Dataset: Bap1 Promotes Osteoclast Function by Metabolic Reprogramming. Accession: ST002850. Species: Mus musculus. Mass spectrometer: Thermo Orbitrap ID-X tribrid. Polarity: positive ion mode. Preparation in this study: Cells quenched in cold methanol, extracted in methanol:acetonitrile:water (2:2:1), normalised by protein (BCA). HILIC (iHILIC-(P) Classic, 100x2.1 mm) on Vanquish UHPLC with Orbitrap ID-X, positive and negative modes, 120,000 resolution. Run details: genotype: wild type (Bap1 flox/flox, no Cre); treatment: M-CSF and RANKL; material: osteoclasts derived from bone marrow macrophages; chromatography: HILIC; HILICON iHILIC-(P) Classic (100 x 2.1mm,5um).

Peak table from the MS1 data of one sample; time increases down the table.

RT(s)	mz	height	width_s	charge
266	412.219	2.8e4	9	-
266	564.314	2.8e4	12	-
266	481.242	2.7e4	9	-
266	604.065	2.7e4	31	-
266	196.067	2.4e4	39	-
266	472.555	2.3e4	26	-
266	229.658	2.1e4	12	-
266	452.045	1.9e4	28	-
266	616.330	1.5e4	22	-
266	461.235	1.5e4	7	-
266	368.546	1.4e4	19	-
268	364.221	2.0e5	9	2
268	444.057	1.7e5	36	1
268	448.051	1.4e5	38	-
268	707.076	1.3e5	48	-
268	541.371	1.3e5	10	1
268	552.060	1.3e5	33	-
268	499.057	1.2e5	34	-
268	444.318	1.0e5	24	1
268	395.048	9.9e4	36	-
268	407.229	7.7e4	12	-
268	555.056	7.4e4	31	-
268	799.449	6.7e4	10	2
268	402.198	6.4e4	22	-
268	331.161	6.4e4	12	-
268	118.065	6.1e4	17	-
268	319.161	5.9e4	9	-
268	635.843	5.2e4	9	-
268	418.554	5.1e4	21	-
268	327.166	4.9e4	7	-
268	494.297	4.8e4	51	-
268	470.334	4.8e4	10	-
268	658.067	3.5e4	26	-
268	420.551	3.3e4	15	-
268	609.057	3.3e4	31	-
268	495.063	3.3e4	26	-
268	358.172	3.1e4	19	-
268	417.555	3.0e4	22	-
268	392.052	3.0e4	19	-
268	875.071	2.9e4	10	-
268	488.235	2.8e4	14	-
268	516.266	2.8e4	19	-
268	874.073	2.8e4	14	-
268	660.064	2.8e4	21	-
268	469.240	2.7e4	15	-
268	381.188	2.6e4	7	-
268	142.061	2.6e4	9	-
268	340.161	2.6e4	9	-
268	627.347	2.5e4	7	-
268	510.249	2.5e4	12	-
268	549.314	2.4e4	7	-
268	573.361	2.4e4	10	-
268	291.038	2.2e4	43	-
268	421.549	2.2e4	22	-
268	132.081	2.1e4	9	-
268	484.324	2.0e4	7	-
268	79.230	2.0e4	38	-
268	79.229	1.8e4	43	-
268	91.054	1.7e4	24	-
268	286.044	1.7e4	10	-
268	872.075	1.7e4	12	-
268	557.053	1.6e4	15	-
268	79.452	1.5e4	38	-
270	446.054	2.1e5	38	-
270	391.053	1.5e5	34	-
270	468.269	1.2e5	9	2
270	289.041	1.1e5	38	-
270	274.140	9.5e4	10	-
270	660.880	8.9e4	9	-
270	146.060	6.4e4	15	-
270	403.219	6.0e4	9	-
270	579.296	5.1e4	10	-
270	419.552	5.1e4	14	-
270	204.134	4.7e4	15	-
270	606.062	4.7e4	21	-
270	433.229	4.5e4	9	-
270	324.167	3.8e4	9	-
270	364.552	3.7e4	28	-
270	397.172	3.4e4	21	-
270	144.081	3.3e4	14	-
270	760.906	3.2e4	10	-
270	601.367	3.1e4	14	-
270	234.041	2.9e4	43	-
270	175.071	2.9e4	7	-
270	683.445	2.6e4	9	-
270	541.155	2.5e4	7	-
270	397.044	2.4e4	43	-
270	367.547	2.4e4	33	-
270	873.075	2.1e4	29	-
270	662.061	1.9e4	21	-
270	311.549	1.9e4	21	-
270	656.070	1.9e4	7	-
272	295.129	2.0e5	7	-
272	362.086	1.3e5	7	-
272	415.219	1.2e5	10	1
272	332.182	1.1e5	17	1
272	289.151	9.8e4	10	-
272	315.166	9.4e4	10	-
272	442.060	8.1e4	31	-
272	605.063	6.2e4	29	-
272	347.156	5.1e4	7	-
272	676.387	4.6e4	7	-
272	445.230	4.6e4	10	-
272	377.222	4.5e4	14	-
272	372.188	4.1e4	17	-
272	774.436	4.0e4	7	-
272	366.549	3.7e4	31	-
272	278.135	3.1e4	14	-
272	575.340	2.8e4	10	-
272	561.288	2.8e4	19	-
272	200.103	2.7e4	7	-
272	486.256	2.7e4	26	-
272	495.256	2.5e4	10	-
272	159.092	2.5e4	10	-
272	93.045	2.3e4	15	-
272	120.066	2.1e4	15	-
272	343.006	2.0e4	43	-
272	473.554	1.7e4	10	-
272	713.419	1.3e4	7	-
272	151.096	1.2e4	17	-
273	583.309	2.3e5	10	1
273	148.060	2.1e5	7	-
273	388.129	1.5e5	8	-
273	554.057	1.0e5	31	-
273	181.038	9.4e4	46	-
273	359.240	8.8e4	20	-
273	189.087	7.9e4	7	-
273	501.054	7.7e4	38	-
273	339.048	6.5e4	34	-
273	617.278	6.5e4	7	-
273	230.047	5.6e4	36	-
273	401.203	5.4e4	12	-
273	376.154	4.7e4	9	-
273	130.050	4.7e4	15	-
273	450.048	4.7e4	36	-
273	690.403	4.3e4	7	-
273	365.550	4.3e4	36	-
273	433.183	4.3e4	12	-
273	241.204	3.4e4	15	-
273	574.318	2.8e4	7	-
273	424.183	2.5e4	7	-
273	485.251	1.8e4	9	-
273	535.324	1.6e4	10	-
275	147.076	2.1e5	8	-
275	603.371	1.3e5	7	-
275	474.292	1.3e5	17	1
275	553.059	1.1e5	33	-
275	344.041	8.8e4	41	-
275	551.062	8.1e4	28	-
275	232.044	6.9e4	41	-
275	353.146	5.0e4	7	-
275	550.063	4.3e4	33	-
275	502.299	4.1e4	19	-
275	474.256	3.8e4	8	-
275	617.362	2.8e4	8	-
275	589.356	2.5e4	8	-
275	603.066	2.2e4	34	-
275	538.251	1.7e4	12	-
277	227.114	2.2e5	7	-
277	122.097	2.2e5	8	-
277	585.361	1.8e5	7	1
277	460.313	1.6e5	19	1
277	398.203	8.3e4	7	-
277	432.209	8.2e4	10	-
277	389.056	8.0e4	38	-
277	238.165	7.3e4	10	-
277	160.097	7.1e4	10	-
277	388.183	6.9e4	7	-
277	531.314	5.8e4	7	-
277	547.272	5.4e4	7	-
277	231.097	5.3e4	7	-
277	503.051	5.2e4	39	-
277	457.245	5.2e4	10	-
277	632.377	5.1e4	12	1
277	502.251	4.4e4	8	-
277	341.045	3.8e4	43	-
277	384.188	3.6e4	14	-
277	396.176	3.5e4	5	-
277	455.225	3.4e4	10	-
277	644.373	2.0e4	10	-
277	658.389	1.5e4	10	-
278	375.187	2.5e5	10	-
278	389.203	2.3e5	7	1
278	177.087	1.8e5	7	-
278	488.308	1.8e5	8	1
278	348.177	1.5e5	7	-
278	405.198	1.4e5	7	-
278	460.240	1.4e5	7	-
278	520.280	1.4e5	8	-
278	419.214	1.3e5	8	-
278	284.135	1.3e5	5	-
278	203.103	1.1e5	5	-
278	335.156	1.1e5	7	-
278	577.812	1.1e5	7	2
278	678.878	1.0e5	7	2
278	230.114	9.7e4	8	-
278	526.262	9.6e4	10	-
278	264.119	9.0e4	7	-
278	376.183	5.6e4	10	-
278	675.351	5.2e4	14	-
